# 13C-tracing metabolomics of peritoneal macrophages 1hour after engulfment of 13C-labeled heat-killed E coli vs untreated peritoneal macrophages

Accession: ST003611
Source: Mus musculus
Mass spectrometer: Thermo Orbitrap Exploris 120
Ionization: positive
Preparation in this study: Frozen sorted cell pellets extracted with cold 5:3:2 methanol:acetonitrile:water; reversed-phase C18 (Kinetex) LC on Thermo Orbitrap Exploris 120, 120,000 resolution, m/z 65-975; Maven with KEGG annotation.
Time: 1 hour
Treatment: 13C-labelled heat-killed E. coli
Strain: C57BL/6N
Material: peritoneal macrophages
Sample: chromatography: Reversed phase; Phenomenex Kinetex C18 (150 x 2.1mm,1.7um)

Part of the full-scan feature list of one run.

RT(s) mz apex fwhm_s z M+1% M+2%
226 403.743 4.1e5 4 - - -
226 160.971 4.0e5 4 - - -
226 478.330 3.7e5 4 - - -
226 731.607 3.4e5 5 - - -
226 841.944 3.1e5 4 2 112 -
226 428.770 2.5e5 3 - - -
227 421.772 9.5e5 4 2 51 -
227 471.246 8.8e5 5 - - -
227 407.250 5.6e5 2 - - -
227 203.022 5.2e5 6 - - -
227 459.246 4.7e5 4 - - -
227 96.961 3.8e5 5 - - -
227 484.268 3.4e5 3 - - -
227 488.226 2.2e5 3 - - -
227 470.238 5.6e5 5 2 53 -
227 413.779 5.5e5 3 - - -
227 432.763 5.3e5 5 - - -
227 429.213 4.6e5 4 - - -
227 446.743 3.8e5 3 - - -
227 201.991 3.6e5 6 - - -
227 433.298 3.3e5 4 - - -
227 344.289 3.3e5 5 - - -
227 166.004 3.2e5 3 - - -
227 131.032 3.0e5 2 - - -
227 393.258 3.0e5 3 - - -
227 154.979 2.9e5 4 - - -
227 415.261 1.3e6 5 - - -
227 137.988 1.1e6 5 - - -
227 119.029 9.4e5 3 - - -
227 401.245 8.9e5 4 - - -
227 98.016 7.1e5 3 - - -
227 394.242 6.5e5 6 - - -
227 389.727 5.9e5 3 2 65 -
227 408.727 4.8e5 6 2 71 -
227 105.520 4.6e5 5 - - -
227 408.759 4.2e5 6 - - -
227 450.727 3.4e5 5 - - -
227 378.735 3.3e5 4 - - -
227 762.528 2.6e5 6 - - -
227 434.807 1.2e6 5 - - -
